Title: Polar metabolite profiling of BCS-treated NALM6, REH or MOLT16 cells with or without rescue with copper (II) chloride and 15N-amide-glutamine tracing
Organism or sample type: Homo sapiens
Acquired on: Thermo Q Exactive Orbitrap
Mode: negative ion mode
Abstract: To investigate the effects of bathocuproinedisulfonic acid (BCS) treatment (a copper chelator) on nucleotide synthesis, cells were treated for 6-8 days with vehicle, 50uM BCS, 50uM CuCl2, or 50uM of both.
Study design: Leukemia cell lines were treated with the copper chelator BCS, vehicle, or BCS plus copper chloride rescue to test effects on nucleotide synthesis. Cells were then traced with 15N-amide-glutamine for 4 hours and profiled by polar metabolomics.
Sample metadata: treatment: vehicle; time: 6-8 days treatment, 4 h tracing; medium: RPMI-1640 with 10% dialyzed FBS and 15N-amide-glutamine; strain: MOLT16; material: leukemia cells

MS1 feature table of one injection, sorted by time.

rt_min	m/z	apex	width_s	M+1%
1.73	774.546	5.6e5	20	-
1.73	776.562	4.6e5	28	48
1.73	862.555	2.5e5	10	-
1.73	353.201	2.4e5	12	-
1.73	738.510	2.4e5	10	52
1.73	456.275	2.0e5	10	-
1.73	716.526	1.8e5	7	-
1.73	268.984	1.8e5	9	-
1.73	313.165	1.7e5	15	-
1.73	394.271	1.7e5	15	-
1.73	840.574	1.5e5	10	-
1.75	282.281	2.9e5	10	-
1.75	303.234	1.5e5	13	-
1.76	846.588	8.7e5	47	-
1.76	843.560	6.2e5	35	-
1.76	269.249	6.1e5	15	-
1.76	764.525	4.7e5	22	43
1.76	871.593	4.5e5	36	62
1.76	536.507	2.4e5	15	36
1.76	313.295	2.2e5	13	-
1.78	298.944	1.6e6	10	-
1.78	341.180	1.9e5	14	-
1.78	281.249	7.5e5	15	23
1.78	868.572	7.4e5	26	48
1.78	312.173	7.1e5	14	-
1.78	423.021	6.7e5	19	-
1.78	379.027	6.4e5	18	-
1.78	778.562	6.0e5	35	-
1.78	856.608	4.7e5	36	-
1.78	336.013	3.7e5	4	-
1.78	423.232	3.6e5	8	-
1.78	379.207	3.5e5	9	-
1.78	456.964	3.4e5	6	-
1.78	297.244	2.4e5	14	-
1.78	336.328	2.0e5	21	-
1.78	289.024	1.7e5	9	-
1.78	332.993	1.6e5	8	-
1.78	230.987	1.5e5	6	-
1.78	106.042	1.5e5	93	-
1.80	265.148	2.3e6	13	15
1.80	241.218	7.4e5	13	-
1.80	423.036	4.5e5	6	-
1.81	297.154	1.6e6	15	18
1.81	842.557	1.3e6	28	-
1.81	793.544	8.6e5	29	-
1.81	818.557	8.3e5	33	46
1.81	854.593	5.9e5	32	50
1.81	844.571	5.0e5	36	52
1.81	179.019	4.1e5	19	-
1.81	337.013	4.1e5	12	-
1.81	334.002	4.0e5	6	-
1.81	154.998	2.8e5	10	-
1.81	409.985	2.7e5	16	-
1.81	849.607	2.5e5	50	-
1.81	108.005	2.3e5	7	-
1.81	150.016	2.3e5	10	-
1.81	242.222	2.2e5	4	-
1.81	327.181	2.0e5	13	-
1.81	266.033	2.0e5	20	-
1.81	388.062	1.9e5	13	-
1.81	230.995	1.9e5	8	-
1.81	378.968	1.7e5	6	-
1.81	325.149	1.6e5	12	-
1.81	153.991	1.6e5	12	-
1.81	277.976	1.4e5	12	-
1.83	277.145	1.6e5	16	-
1.83	379.984	1.6e5	6	-
1.83	180.014	1.5e6	17	-
1.83	828.578	1.1e6	29	54
1.83	870.588	1.0e6	26	-
1.83	260.993	1.0e6	19	15
1.83	391.025	7.9e5	16	-
1.83	847.591	5.9e5	32	-
1.83	151.982	5.8e5	12	-
1.83	185.970	4.8e5	28	-
1.83	806.593	4.2e5	28	-
1.83	485.993	4.1e5	35	-
1.83	806.557	3.6e5	25	-
1.83	105.752	3.5e5	20	-
1.83	228.206	3.5e5	5	-
1.83	779.566	3.3e5	16	62
1.83	382.998	3.2e5	13	-
1.83	826.562	3.0e5	29	-
1.83	135.988	2.7e5	19	-
1.83	269.122	2.6e5	7	-
1.83	866.557	2.2e5	29	-
1.83	311.296	2.2e5	12	-
1.83	281.143	2.1e5	5	-
1.83	299.260	1.9e5	10	-
1.83	270.253	1.7e5	9	-
1.83	91.178	1.6e5	10	-
1.83	289.981	1.5e5	13	-
1.85	364.986	2.1e6	20	19
1.85	265.029	1.3e6	19	-
1.85	408.981	1.2e6	19	-
1.85	290.991	3.2e5	17	-
1.85	249.079	2.2e5	15	-
1.85	316.011	2.1e5	13	-
1.85	673.482	1.7e5	13	-
1.85	388.156	1.4e5	19	-
